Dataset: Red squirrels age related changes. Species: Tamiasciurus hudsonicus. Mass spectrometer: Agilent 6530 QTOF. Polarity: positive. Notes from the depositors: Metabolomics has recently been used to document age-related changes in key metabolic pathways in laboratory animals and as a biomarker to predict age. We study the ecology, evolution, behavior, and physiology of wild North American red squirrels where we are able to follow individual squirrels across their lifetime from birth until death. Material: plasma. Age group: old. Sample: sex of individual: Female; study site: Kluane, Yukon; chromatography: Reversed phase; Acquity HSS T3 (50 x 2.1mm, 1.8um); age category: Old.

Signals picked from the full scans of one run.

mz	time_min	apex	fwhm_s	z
447.273	18.32	4.0e3	5	1
335.221	18.32	2.9e3	8	-
149.060	18.33	6.4e3	5	-
289.142	18.33	4.4e3	4	1
111.117	18.34	3.8e3	5	-
123.004	18.34	3.0e3	255	-
199.169	18.35	4.1e3	5	-
149.003	18.35	2.6e3	12	-
418.263	18.36	3.3e3	5	-
497.348	18.37	3.3e3	4	-
646.188	18.37	2.6e3	7	-
348.080	18.39	7.5e3	6	2
682.170	18.39	5.7e3	6	1
661.174	18.39	2.8e3	6	1
700.131	18.40	8.0e3	6	1
638.160	18.40	6.3e3	6	1
716.102	18.41	3.6e3	5	1
327.566	18.41	2.6e3	6	2
651.146	18.41	1.5e4	7	1
140.993	18.43	2.6e3	6	-
183.139	18.44	6.1e3	5	1
273.148	18.44	2.8e3	3	-
309.205	18.46	3.1e3	7	1
669.180	18.48	5.1e3	11	1
560.263	18.51	1.1e4	8	1
570.218	18.52	1.2e4	8	1
273.115	18.52	3.9e3	3	-
501.292	18.52	2.6e3	9	-
533.325	18.53	1.6e4	8	1
569.214	18.53	8.6e3	8	-
269.134	18.53	3.6e3	5	-
516.298	18.54	1.7e4	9	1
469.185	18.54	4.3e3	4	1
357.203	18.55	6.7e3	5	1
429.197	18.55	2.8e3	6	-
317.211	18.55	2.7e3	6	1
371.224	18.55	2.6e3	5	-
285.103	18.56	6.9e3	5	-
387.218	18.56	6.4e3	5	1
254.084	18.56	4.6e3	6	-
585.231	18.56	1.4e4	4	1
331.229	18.57	2.6e3	6	-
990.456	18.58	8.6e3	5	1
771.409	18.58	3.0e3	4	1
435.207	18.58	2.7e3	3	-
401.197	18.59	1.2e4	6	1
491.137	18.59	1.0e4	5	1
873.405	18.59	1.0e4	4	1
674.294	18.59	4.1e3	5	2
488.301	18.59	3.3e3	5	1
996.470	18.59	3.3e3	5	1
285.187	18.59	2.7e3	5	-
974.484	18.59	2.6e3	6	1
456.695	18.59	2.6e3	5	-
895.403	18.59	2.6e3	5	1
419.209	18.60	1.6e4	6	1
851.398	18.60	1.2e4	4	1
716.421	18.60	1.0e4	4	1
404.301	18.60	8.8e3	6	1
490.133	18.60	4.0e3	7	-
481.183	18.60	3.8e3	5	-
394.130	18.60	3.3e3	5	2
927.349	18.60	3.3e3	5	1
911.375	18.60	2.6e3	5	1
475.170	18.61	9.2e3	6	1
550.315	18.61	8.9e3	5	1
521.171	18.61	8.1e3	6	1
446.256	18.61	5.1e3	6	1
418.261	18.61	4.2e3	5	-
119.086	18.61	4.1e3	5	-
453.172	18.61	3.0e3	6	-
535.266	18.61	3.0e3	3	-
269.132	18.63	5.0e3	10	-
335.221	18.65	4.8e3	7	-
281.172	18.66	3.3e3	9	-
456.332	18.68	5.1e3	5	-
199.169	18.69	4.6e3	6	1
181.158	18.69	2.6e3	6	-
239.163	18.70	4.3e3	7	-
552.257	18.71	7.0e3	5	1
140.993	18.72	2.9e3	12	-
343.226	18.73	3.9e3	5	1
477.300	18.77	9.7e3	5	1
469.283	18.77	4.6e3	8	-
519.327	18.77	2.6e3	5	1
492.273	18.78	4.8e3	9	1
470.289	18.79	3.8e3	8	1
221.153	18.79	2.7e3	7	-
367.246	18.80	3.1e3	14	-
277.179	18.81	1.1e4	6	1
209.188	18.83	2.9e3	4	-
296.221	18.85	3.8e3	6	-
367.243	18.86	4.1e3	11	-
351.216	18.86	3.8e3	11	-
140.994	18.86	3.1e3	6	-
357.205	18.87	5.8e3	6	-
478.302	18.89	2.6e3	5	-
198.186	18.91	4.4e3	5	-
220.167	18.91	3.2e3	5	-
355.246	18.98	3.6e3	4	1
143.962	18.99	9.2e3	51	-
140.991	19.00	3.3e3	5	-
139.965	19.00	3.2e3	6	-
95.086	19.02	4.6e3	5	-
153.592	19.02	3.8e3	5	-
109.101	19.02	3.4e3	5	-
149.133	19.02	3.4e3	5	-
265.166	19.02	3.3e3	3	-
244.228	19.03	9.9e3	5	1
144.586	19.03	8.6e3	4	-
311.156	19.03	8.6e3	5	-
121.099	19.03	5.6e3	5	-
151.148	19.03	4.1e3	5	-
83.087	19.03	3.9e3	5	-
477.301	19.04	1.1e4	5	1
335.221	19.05	5.2e3	10	1
479.337	19.08	1.0e4	5	1
517.244	19.08	1.0e4	5	1
319.194	19.08	4.8e3	4	1
539.228	19.08	4.3e3	5	1
461.328	19.08	3.2e3	5	-
519.330	19.09	1.1e4	5	1
437.216	19.10	4.4e3	6	1
140.993	19.10	3.6e3	5	-
265.178	19.12	4.3e3	10	1
466.314	19.12	2.6e3	6	-
395.205	19.12	2.6e3	5	1
317.206	19.12	2.6e3	7	-
630.193	19.15	3.2e3	6	1
308.154	19.17	3.0e3	4	-
370.296	19.18	5.5e3	5	-
243.136	19.19	1.7e4	6	1
221.154	19.19	5.5e3	5	1
365.276	19.21	3.9e3	5	1
158.009	19.22	2.7e3	61	-
357.205	19.23	1.3e4	5	1
317.211	19.24	3.5e3	6	-
153.591	19.27	3.4e3	5	-
153.127	19.28	1.6e4	5	1
244.227	19.28	8.7e3	5	1
311.157	19.28	7.2e3	5	1
144.586	19.28	6.8e3	5	-
121.099	19.28	5.1e3	5	-
353.231	19.28	4.4e3	6	1
151.148	19.28	3.8e3	5	-
95.086	19.28	3.8e3	5	-
149.133	19.28	3.1e3	5	-
459.202	19.28	3.1e3	6	1
83.086	19.28	2.9e3	5	-
109.101	19.28	2.9e3	5	-
480.333	19.29	7.2e3	5	1
140.994	19.30	3.2e3	11	-
395.206	19.30	2.7e3	4	-
139.967	19.33	3.3e3	115	-
233.189	19.36	6.5e3	5	-
281.177	19.36	3.3e3	5	-
299.163	19.37	1.1e4	4	1
407.241	19.37	4.2e3	3	-
294.207	19.38	3.2e3	5	-
523.187	19.42	1.3e4	6	1
313.093	19.42	1.2e4	6	1
483.199	19.42	6.1e3	6	1
295.083	19.42	3.2e3	5	-
337.234	19.42	2.9e3	9	-
677.323	19.42	2.9e3	4	2
440.244	19.43	1.7e4	5	1
493.153	19.43	1.4e4	5	1
403.213	19.43	1.4e4	5	1
899.440	19.43	1.2e4	4	1
421.224	19.43	1.0e4	5	1
458.214	19.43	1.0e4	4	-
492.146	19.43	7.6e3	5	-
477.184	19.43	6.8e3	5	1
458.708	19.43	5.3e3	4	-
931.376	19.43	3.0e3	5	1
915.405	19.43	3.0e3	4	1
921.421	19.43	2.6e3	4	1
400.306	19.44	4.2e3	6	1
299.201	19.46	1.6e4	5	1
273.184	19.47	3.3e3	9	1
407.241	19.48	6.1e3	5	1
140.991	19.49	2.9e3	7	-
113.965	19.51	4.7e3	154	-
293.208	19.51	3.4e3	6	-
331.189	19.52	1.6e4	4	1
309.207	19.52	1.0e4	5	1
235.167	19.53	4.3e3	6	-
372.311	19.56	3.5e3	6	-
512.336	19.57	1.3e4	5	1
338.267	19.60	4.7e3	5	-
359.218	19.60	2.9e3	7	-
317.214	19.60	2.7e3	4	-
458.349	19.61	4.8e3	4	1
303.160	19.63	3.8e3	4	-
441.227	19.65	9.8e3	5	1
419.244	19.65	9.5e3	5	-
401.235	19.65	4.0e3	5	1
536.333	19.65	2.8e3	7	-
420.265	19.66	3.7e3	4	-
333.205	19.66	8.0e3	11	-
